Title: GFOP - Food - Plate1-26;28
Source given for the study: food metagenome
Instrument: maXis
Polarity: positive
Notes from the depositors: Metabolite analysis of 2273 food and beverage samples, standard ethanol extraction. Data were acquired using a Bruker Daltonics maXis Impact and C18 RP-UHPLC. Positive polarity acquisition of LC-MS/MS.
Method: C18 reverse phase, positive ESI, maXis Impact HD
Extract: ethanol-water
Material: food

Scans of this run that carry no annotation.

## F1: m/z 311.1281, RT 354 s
peak_mz, RelativeIntensity
268.2084, 51
225.0909, 106
205.0848, 95
187.0751, 60
173.0607, 45
151.0753, 42
148.0452, 118
147.0431, 738
131.0504, 52
120.0528, 36
119.0489, 190
108.0526, 110
107.0492, 999

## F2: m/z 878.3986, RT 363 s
peak_mz, RelativeIntensity
593.2621, 32
327.1398, 32
326.1364, 170
309.1292, 182
308.1260, 999

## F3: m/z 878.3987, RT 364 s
peak_mz, RelativeIntensity
326.1364, 105
309.1293, 190
308.1259, 999

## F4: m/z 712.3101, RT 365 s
peak_mz, RelativeIntensity
429.1791, 39
428.1767, 248
427.1733, 999
308.1260, 52
217.0814, 34
216.0758, 130

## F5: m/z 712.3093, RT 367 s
peak_mz, RelativeIntensity
428.1764, 253
427.1729, 999
308.1255, 51
216.0761, 164

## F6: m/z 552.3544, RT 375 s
peak_mz, RelativeIntensity
552.3541, 999
537.3320, 9
480.3044, 9
352.2825, 7
221.1240, 22
220.1189, 212
177.0556, 7
137.0595, 10

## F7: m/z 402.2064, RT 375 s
peak_mz, RelativeIntensity
402.2076, 999
400.3435, 69
400.2608, 198
387.1828, 53
344.1286, 53
330.1841, 105
316.1348, 44
303.1189, 55
302.1132, 155
253.1424, 54
252.1375, 112
234.1304, 60
228.1409, 76
222.0947, 91
208.0776, 72
194.0931, 66
193.0874, 266
181.0884, 76
165.0916, 52
165.0524, 67
137.0606, 51
133.0635, 57
131.0514, 64
118.0438, 61

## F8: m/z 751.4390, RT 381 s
peak_mz, RelativeIntensity
439.2021, 43
438.1983, 300
437.1934, 999
381.1344, 41
337.2349, 39
259.0981, 34
257.0818, 49
231.0653, 45
178.0586, 43
177.0545, 384
145.0283, 46

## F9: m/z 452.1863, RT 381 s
peak_mz, RelativeIntensity
452.1869, 999
449.3042, 23
436.1521, 41
347.1541, 43
346.1443, 147
331.1082, 59
317.1379, 58
316.1325, 124
315.1286, 29
314.1174, 72
302.1195, 35
301.0994, 23
300.1029, 56
298.1252, 22
280.2656, 24
249.1868, 80
222.0952, 22
211.0942, 26
210.0914, 56
209.0802, 40
196.0760, 40
194.0970, 41
185.0602, 25
147.0433, 94
138.0582, 35
137.0604, 464
119.0871, 36
107.0492, 146

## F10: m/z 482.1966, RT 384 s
peak_mz, RelativeIntensity
482.1958, 999
466.1643, 40
347.1477, 108
346.1438, 275
344.1280, 61
332.1295, 117
330.1120, 46
304.1336, 34
210.0928, 56
209.0829, 40
196.0746, 33
138.0627, 68
137.0597, 970

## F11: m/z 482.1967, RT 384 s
peak_mz, RelativeIntensity
482.1969, 975
466.1649, 51
347.1483, 83
346.1442, 257
344.1286, 79
332.1280, 109
331.1176, 30
330.1134, 63
210.0905, 61
209.0834, 47
196.0775, 42
194.0956, 31
177.0554, 33
138.0636, 80
137.0595, 999
122.0344, 37

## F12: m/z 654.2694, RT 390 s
peak_mz, RelativeIntensity
391.1169, 36
378.1054, 40
377.1031, 94
339.1184, 42
338.1141, 121
336.1573, 35
257.0815, 53
232.0687, 152
231.0648, 999
177.0545, 150
137.0589, 34

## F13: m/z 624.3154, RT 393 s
peak_mz, RelativeIntensity
622.0286, 999
558.0172, 33
540.0046, 86
477.9896, 37
313.1632, 74
312.1597, 392
227.0702, 196
112.0755, 45

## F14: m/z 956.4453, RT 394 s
peak_mz, RelativeIntensity
352.1512, 119
336.1534, 51
335.1451, 231
334.1416, 999

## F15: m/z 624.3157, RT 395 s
peak_mz, RelativeIntensity
622.0289, 999
558.0159, 31
540.0059, 92
477.9881, 33
313.1628, 30
312.1598, 160
227.0703, 100

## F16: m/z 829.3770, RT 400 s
peak_mz, RelativeIntensity
443.1934, 30
442.1923, 209
441.1887, 786
413.1838, 36
412.1811, 234
411.1779, 999
217.0815, 42
216.0758, 155
193.0856, 60

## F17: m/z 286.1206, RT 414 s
peak_mz, RelativeIntensity
271.0925, 112
257.0758, 108
242.0575, 78
239.0699, 337
225.0927, 51
221.0620, 48
211.0748, 157
207.0450, 184
202.0583, 71
201.0544, 999
197.0546, 43
173.0622, 113
171.0435, 222
159.0439, 90
151.1002, 75
143.0483, 228
135.0431, 321
115.0549, 190

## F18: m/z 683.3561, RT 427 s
peak_mz, RelativeIntensity
358.2066, 107
357.2040, 445
351.1491, 33
350.1450, 204
349.1412, 999
275.1607, 105
258.1559, 55
257.1517, 444
235.1681, 119
217.1585, 90
189.1646, 54
123.0418, 49

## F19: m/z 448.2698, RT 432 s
peak_mz, RelativeIntensity
445.3406, 51
351.1861, 51
340.1724, 51
210.1197, 103
209.1170, 999
201.0542, 54
195.0983, 128
194.0938, 160
181.0842, 121
168.0789, 70
137.0588, 54

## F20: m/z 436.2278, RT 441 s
peak_mz, RelativeIntensity
436.2267, 653
434.3191, 42
434.2786, 58
420.1991, 50
313.1772, 92
312.1739, 412
301.1799, 59
300.1760, 67
286.1431, 105
271.1305, 229
270.1273, 999
269.1189, 147
201.0572, 78
137.0607, 145
133.0995, 127
105.0695, 41

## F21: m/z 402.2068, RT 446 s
peak_mz, RelativeIntensity
402.2065, 999
387.1862, 81
386.1772, 37
370.1825, 33
356.2219, 85
330.1102, 52
316.0953, 49
288.1022, 22
267.1591, 132
266.1544, 434
255.1383, 40
223.1010, 27
222.0935, 49
215.1041, 22
209.0824, 42
208.0789, 35
195.1033, 24
194.0968, 36
180.0815, 23
173.0587, 23
161.0584, 31
138.0620, 58
137.0588, 698
135.0432, 291
133.0977, 23
131.0472, 44

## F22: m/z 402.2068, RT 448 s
peak_mz, RelativeIntensity
402.2063, 999
400.3017, 138
400.2257, 315
387.1870, 186
357.2252, 140
356.2200, 141
318.3016, 94
317.3010, 125
316.3033, 791
301.1760, 253
289.2673, 214
288.2696, 870
267.1526, 167
266.1541, 382
171.1161, 162
159.1174, 119
147.1158, 92
138.0607, 153
137.0593, 841
135.0444, 372
133.0996, 132
109.0981, 99

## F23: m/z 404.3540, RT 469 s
peak_mz, RelativeIntensity
404.3541, 999
402.3434, 93
293.2429, 50
290.2868, 60
137.0564, 45
133.1024, 106
124.1132, 291
93.0701, 77

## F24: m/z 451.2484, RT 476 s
peak_mz, RelativeIntensity
449.2293, 38
448.2236, 51
274.1146, 162
273.1122, 999
233.0779, 36
161.1309, 33
122.1058, 41
121.1014, 279

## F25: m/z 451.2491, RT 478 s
peak_mz, RelativeIntensity
449.2366, 49
448.2317, 109
342.1864, 48
331.1926, 50
274.1165, 160
273.1120, 999
241.0869, 39
233.0832, 36
177.0606, 40
137.0570, 64
133.1008, 59
121.1003, 258
119.0816, 41

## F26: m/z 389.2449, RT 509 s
peak_mz, RelativeIntensity
389.2457, 999
387.3775, 195
386.3784, 445
317.2937, 90
316.2988, 195
244.1335, 65
109.1021, 52

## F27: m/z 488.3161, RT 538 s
peak_mz, RelativeIntensity
488.3159, 999
486.4353, 285
485.3962, 36
400.3919, 100
352.3046, 40
350.2467, 79
344.3302, 41
338.2480, 47
271.1322, 40
169.0882, 61
137.0607, 75
119.0847, 79

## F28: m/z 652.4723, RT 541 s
peak_mz, RelativeIntensity
652.4722, 999
650.4544, 75
650.3242, 9
649.4605, 17
649.4117, 15
614.4517, 7
613.4435, 14
595.4302, 9
366.2744, 9
119.0864, 5

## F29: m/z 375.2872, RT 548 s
peak_mz, RelativeIntensity
375.2867, 999
334.3098, 163
333.3049, 48
332.2973, 170
332.2710, 68

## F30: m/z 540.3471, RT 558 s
peak_mz, RelativeIntensity
540.3468, 999
538.4008, 23
537.3607, 30
405.2982, 13
404.2957, 24
402.2735, 18
402.2080, 17
319.2289, 22
169.0875, 36
137.0589, 101
135.0833, 10
133.0998, 19
121.1031, 18
119.0852, 13
111.0797, 12

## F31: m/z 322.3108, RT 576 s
peak_mz, RelativeIntensity
322.3109, 999
138.0885, 30
112.0752, 20
84.0802, 16
83.0855, 15

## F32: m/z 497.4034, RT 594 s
peak_mz, RelativeIntensity
495.5710, 95
495.3434, 104
494.5674, 176
400.3975, 33
269.2147, 63
252.2058, 61
251.2013, 255
234.1494, 92
233.1922, 64
217.1546, 111
217.1224, 89
211.2121, 35
209.1522, 33
157.1005, 36
153.0921, 44
145.1017, 44
137.1304, 34
135.0800, 37
133.1001, 35
121.1007, 40
120.0896, 127
119.0855, 999
117.0682, 32
95.0849, 46
83.0489, 43

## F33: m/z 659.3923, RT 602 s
peak_mz, RelativeIntensity
659.3913, 107
380.1560, 75
379.1510, 320
234.0847, 34
217.0786, 107
216.0758, 999
194.0904, 82
193.0860, 577
187.0705, 51
186.0645, 379

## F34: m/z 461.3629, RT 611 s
peak_mz, RelativeIntensity
459.3207, 139
200.1646, 172
182.1551, 101
180.1125, 108
179.1067, 999
162.0985, 50
161.0959, 363
151.1135, 36
137.0615, 42
135.1176, 176
134.1059, 49
133.1001, 479
121.0633, 63
119.0854, 232
107.0861, 97
105.0705, 42
98.0590, 31
93.0711, 36

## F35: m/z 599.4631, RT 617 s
peak_mz, RelativeIntensity
599.4652, 999
597.4465, 93
596.4362, 102
595.4391, 7
558.0122, 9
335.2562, 15
321.2396, 19
320.2288, 51
319.2246, 200
318.2102, 11
317.2086, 26
317.1517, 23
316.2234, 11
316.2012, 10
315.1965, 27
306.2819, 7
288.2332, 7
285.2406, 22
281.2373, 12
279.2353, 13
261.2198, 11
207.1028, 9
133.1017, 8
123.1179, 7
121.1009, 12
119.0826, 9
109.1019, 7
95.0871, 9

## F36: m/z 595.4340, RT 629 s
peak_mz, RelativeIntensity
595.4332, 999
593.4105, 8
592.3970, 6
497.2781, 10
317.2102, 17
277.2180, 5
119.0848, 6

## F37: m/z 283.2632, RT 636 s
peak_mz, RelativeIntensity
202.0593, 56
201.0549, 999
173.0611, 92
172.0486, 36
171.0435, 174
159.0458, 31
143.0499, 229
135.0442, 311
115.0527, 158

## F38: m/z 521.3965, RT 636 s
peak_mz, RelativeIntensity
521.3969, 888
519.3821, 484
518.3881, 39
319.2218, 55
318.2097, 70
317.2097, 338
303.2298, 45
277.2142, 32
254.2156, 42
243.1656, 36
243.1344, 72
242.1613, 164
241.1566, 999
239.1409, 117
217.1587, 36
203.1800, 44
202.1591, 49
201.1651, 38
163.1096, 35
147.1159, 72
145.1007, 47
135.1183, 32
135.0786, 44
133.1012, 67
121.1001, 69
119.0868, 71
109.1004, 103
105.0722, 62

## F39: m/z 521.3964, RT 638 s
peak_mz, RelativeIntensity
521.3950, 244
519.3804, 999
318.2150, 42
317.2084, 148
243.1361, 59
242.1600, 50
241.1564, 235
240.1433, 69
239.1412, 357
202.1590, 44
120.0885, 39
119.0849, 186
109.1017, 38

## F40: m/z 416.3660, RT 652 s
peak_mz, RelativeIntensity
416.3637, 272
205.1246, 34
191.1063, 203
177.0926, 56
164.0816, 35
152.0808, 134
151.0753, 999
150.0675, 200
135.0809, 33
123.0789, 36

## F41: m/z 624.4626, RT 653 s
peak_mz, RelativeIntensity
622.0290, 999
558.0168, 40
540.0059, 112
477.9895, 43

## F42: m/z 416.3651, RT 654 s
peak_mz, RelativeIntensity
416.3659, 360
414.4078, 54
414.3729, 53
191.1074, 171
177.0897, 95
153.0532, 57
152.0804, 218
151.0753, 999
150.0672, 230
135.1160, 56
123.0803, 61
93.0715, 50

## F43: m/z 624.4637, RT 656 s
peak_mz, RelativeIntensity
622.0289, 999
558.0160, 38
540.0062, 106
477.9893, 39

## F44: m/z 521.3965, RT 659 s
peak_mz, RelativeIntensity
521.3969, 198
519.3868, 69
319.2242, 37
303.2294, 48
242.1605, 143
241.1562, 999
240.2319, 33
239.2206, 31
239.1414, 42
238.2179, 117
219.1753, 123
203.1802, 58
135.1172, 49
121.1022, 51
119.0846, 83
110.1043, 36
109.1012, 290

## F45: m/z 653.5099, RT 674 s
peak_mz, RelativeIntensity
653.5121, 712
651.4904, 114
650.4973, 42
388.2500, 32
377.3063, 35
376.2568, 145
375.2514, 999
371.2425, 60
370.2383, 162
353.2652, 47
339.2919, 40
336.2956, 39
335.2962, 119
335.2557, 42
319.2252, 77
261.2204, 174
243.2116, 71
149.1319, 57
135.1196, 32
135.0435, 52
133.0994, 41
95.0840, 33

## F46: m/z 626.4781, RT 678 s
peak_mz, RelativeIntensity
626.4769, 85
624.4677, 97
624.0326, 303
623.4641, 173
623.0308, 999
559.0215, 41
541.0090, 114
540.0037, 38
343.2215, 66
307.1732, 56
306.1699, 207
289.1633, 70
288.1601, 417
161.0596, 109
135.0448, 118

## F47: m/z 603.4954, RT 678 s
peak_mz, RelativeIntensity
603.4956, 954
601.4781, 999
600.4706, 115
339.2931, 55
327.2303, 39
325.2125, 102
323.1940, 31
321.2410, 42
320.2270, 67
319.2250, 280
317.2117, 39
306.1668, 33
135.1168, 33
121.1020, 39
119.0789, 33

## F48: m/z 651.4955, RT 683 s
peak_mz, RelativeIntensity
651.4971, 999
649.4840, 100
648.4891, 47
648.4432, 39
587.4543, 27
375.2871, 25
373.2679, 23
372.2531, 47
371.2573, 125
339.2873, 38
337.3103, 39
336.3253, 21
336.2947, 25
335.2939, 217
333.2769, 42
321.2368, 20
319.2222, 51
318.2122, 66
317.2095, 237
279.2339, 27
277.2151, 26
137.1279, 20
135.1139, 34
134.1046, 28
133.1027, 58
123.1163, 26
109.1021, 26
81.0674, 21

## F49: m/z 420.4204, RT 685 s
peak_mz, RelativeIntensity
420.4206, 999
256.2641, 54
228.2299, 54
200.2021, 246
172.1690, 67
153.0536, 36
98.0601, 64

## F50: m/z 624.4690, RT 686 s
peak_mz, RelativeIntensity
622.0291, 999
558.0167, 35
540.0061, 108
523.4122, 47
477.9897, 35

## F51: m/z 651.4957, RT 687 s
peak_mz, RelativeIntensity
651.4963, 999
649.5351, 30
649.4748, 38
648.4918, 80
587.4641, 26
374.2758, 81
373.2721, 629
372.2600, 63
371.2562, 95
349.2733, 30
337.3087, 44
336.2996, 77
335.2933, 341
332.1890, 60
319.2215, 35
318.2118, 132
317.2085, 488
314.1776, 64
309.2795, 63
280.2367, 36
279.2311, 66
277.2159, 37
265.2608, 26
261.2176, 47
187.0759, 28
123.1126, 28
109.0995, 28
